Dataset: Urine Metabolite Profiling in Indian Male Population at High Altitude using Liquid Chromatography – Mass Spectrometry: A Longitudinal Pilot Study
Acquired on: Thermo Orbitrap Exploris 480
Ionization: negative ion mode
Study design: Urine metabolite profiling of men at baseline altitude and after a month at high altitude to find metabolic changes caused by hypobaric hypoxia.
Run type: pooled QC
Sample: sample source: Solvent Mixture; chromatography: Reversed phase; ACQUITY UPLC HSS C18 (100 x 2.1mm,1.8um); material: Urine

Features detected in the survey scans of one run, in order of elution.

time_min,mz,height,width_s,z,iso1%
6.27,283.154,7.5e6,5,-,-
6.27,724.207,5.6e6,4,-,-
6.27,551.142,5.4e6,15,-,-
6.27,259.027,4.3e6,5,-,-
6.27,712.244,3.9e6,5,1,26
6.27,725.227,3.5e6,4,-,-
6.27,334.132,3.2e6,7,-,-
6.28,447.222,1.6e7,6,1,22
6.28,631.168,1.3e7,5,1,30
6.28,245.012,1.2e7,7,-,-
6.28,635.236,8.1e6,7,-,-
6.28,571.147,5.9e6,7,-,-
6.28,587.142,3.9e6,8,-,-
6.28,453.138,3.0e6,3,-,-
6.28,293.015,2.9e6,5,-,-
6.30,430.116,6.6e6,5,-,-
6.30,615.275,5.0e6,4,-,-
6.30,601.157,3.7e6,6,-,-
6.32,347.133,1.5e7,6,1,18
6.32,217.017,1.2e7,6,-,-
6.32,399.164,1.2e7,4,-,-
6.32,197.807,1.2e7,9,-,-
6.32,195.810,9.8e6,6,-,-
6.32,587.178,6.9e6,5,-,-
6.32,483.186,6.5e6,4,-,-
6.32,199.804,5.5e6,7,-,-
6.32,273.006,4.4e6,6,-,-
6.32,171.102,3.9e6,7,-,-
6.32,417.139,3.7e6,12,-,-
6.32,627.173,3.7e6,6,-,-
6.32,563.142,3.3e6,9,-,-
6.32,232.028,2.8e6,6,-,-
6.32,431.097,2.3e6,4,-,-
6.32,391.142,2.0e6,9,-,-
6.33,343.138,9.9e6,5,1,20
6.33,421.170,8.9e6,9,1,19
6.33,397.112,8.1e6,7,-,-
6.33,256.118,7.2e6,5,-,-
6.33,408.132,6.9e6,4,-,-
6.33,335.170,4.7e6,9,-,-
6.33,415.123,4.1e6,6,-,-
6.33,441.157,3.5e6,4,-,-
6.33,463.180,3.2e6,5,-,-
6.33,370.059,3.0e6,4,-,-
6.33,596.144,3.0e6,8,-,-
6.33,617.152,2.9e6,5,-,-
6.33,282.134,2.8e6,5,-,-
6.33,298.002,2.5e6,6,-,-
6.33,376.142,2.3e6,7,-,-
6.35,246.076,1.2e7,4,1,18
6.35,206.081,1.2e7,5,-,-
6.35,335.134,9.6e6,5,-,-
6.35,209.081,7.7e6,4,-,-
6.35,283.118,6.7e6,5,-,-
6.35,328.085,5.9e6,5,-,-
6.35,379.196,3.8e6,13,1,20
6.35,355.138,3.4e6,9,-,-
6.35,548.151,3.3e6,6,-,-
6.35,452.100,3.2e6,4,-,-
6.35,423.186,2.5e6,9,-,-
6.35,523.147,1.9e6,4,-,-
6.37,261.133,1.3e7,7,1,16
6.37,403.196,1.2e7,6,1,27
6.37,285.133,9.8e6,6,1,11
6.37,719.274,5.7e6,4,1,32
6.37,443.118,3.8e6,5,-,-
6.37,313.092,3.6e6,6,-,-
6.37,557.131,3.2e6,6,-,-
6.37,451.217,2.9e6,7,-,-
6.37,308.116,2.6e6,6,-,-
6.37,763.336,2.2e6,4,-,-
6.38,345.118,1.5e7,5,1,16
6.38,367.222,1.3e7,4,-,-
6.38,549.163,6.0e6,11,-,-
6.38,385.112,4.6e6,5,-,-
6.38,372.111,4.3e6,4,-,-
6.38,304.121,4.2e6,5,-,-
6.38,466.199,4.1e6,7,-,-
6.38,721.291,4.0e6,5,-,-
6.38,372.147,4.0e6,5,-,-
6.38,535.181,3.3e6,5,-,-
6.38,507.188,3.1e6,5,-,-
6.38,148.076,3.0e6,4,-,-
6.38,433.170,2.9e6,16,-,-
6.38,402.183,2.2e6,20,-,-
6.38,316.175,2.1e6,6,-,-
6.40,233.012,1.7e7,5,-,-
6.40,582.171,1.2e7,4,1,24
6.40,229.107,1.1e7,4,-,-
6.40,557.258,1.0e7,4,-,-
6.40,183.102,5.7e6,5,-,-
6.40,246.991,5.7e6,5,-,-
6.40,548.215,5.5e6,4,-,-
6.40,358.197,4.7e6,6,-,-
6.40,353.123,3.9e6,7,-,-
6.40,353.086,3.6e6,5,-,-
6.40,259.064,2.9e6,6,-,-
6.40,213.112,2.0e6,17,-,-
6.42,435.185,8.4e6,6,-,-
6.42,203.128,7.0e6,5,-,-
